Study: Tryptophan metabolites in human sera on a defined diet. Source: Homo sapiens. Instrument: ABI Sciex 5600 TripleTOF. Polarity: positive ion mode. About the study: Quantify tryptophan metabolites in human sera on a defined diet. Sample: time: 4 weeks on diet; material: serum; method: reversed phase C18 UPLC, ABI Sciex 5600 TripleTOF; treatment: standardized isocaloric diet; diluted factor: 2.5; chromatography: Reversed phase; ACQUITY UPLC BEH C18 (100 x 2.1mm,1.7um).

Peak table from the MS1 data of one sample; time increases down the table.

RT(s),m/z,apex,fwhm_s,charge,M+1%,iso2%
214,247.158,5.1e2,9,-,-,-
214,203.076,3.4e2,16,-,-,-
214,384.353,1.5e2,11,-,-,-
214,293.887,1.3e2,14,-,-,-
214,279.194,1.1e2,30,-,-,-
214,163.957,1.1e2,46,-,-,-
214,347.928,7.9e1,25,-,-,-
219,121.040,5.9e2,11,-,-,-
219,104.965,8.1e1,48,-,-,-
219,206.115,7.2e1,14,-,-,-
221,100.084,6.5e2,9,-,-,-
221,168.081,2.8e2,11,-,-,-
221,155.018,1.8e2,16,-,-,-
221,217.027,1.8e2,9,-,-,-
221,72.085,1.3e2,14,-,-,-
221,465.511,1.1e2,16,-,-,-
221,241.913,9.2e1,51,-,-,-
221,186.007,7.5e1,25,-,-,-
221,196.935,7.5e1,14,-,-,-
223,166.104,6.4e2,9,-,-,-
223,261.162,4.2e2,23,-,-,-
223,367.349,9.1e1,14,-,-,-
223,339.310,7.6e1,25,-,-,-
223,246.889,7.0e1,25,-,-,-
226,147.058,1.0e3,14,-,-,-
226,239.176,5.9e2,9,-,-,-
226,132.115,3.7e2,14,-,-,-
226,165.072,3.6e2,23,-,-,-
226,107.058,1.8e2,9,-,-,-
226,95.057,1.7e2,18,-,-,-
226,152.086,1.5e2,14,-,-,-
226,172.010,1.2e2,64,-,-,-
226,211.134,9.1e1,21,-,-,-
226,133.042,7.1e1,16,-,-,-
226,310.889,7.0e1,18,-,-,-
228,154.101,2.0e2,18,-,-,-
228,354.363,2.0e2,18,-,-,-
228,279.128,1.8e2,28,-,-,-
228,351.348,1.3e2,46,-,-,-
228,155.990,9.6e1,21,-,-,-
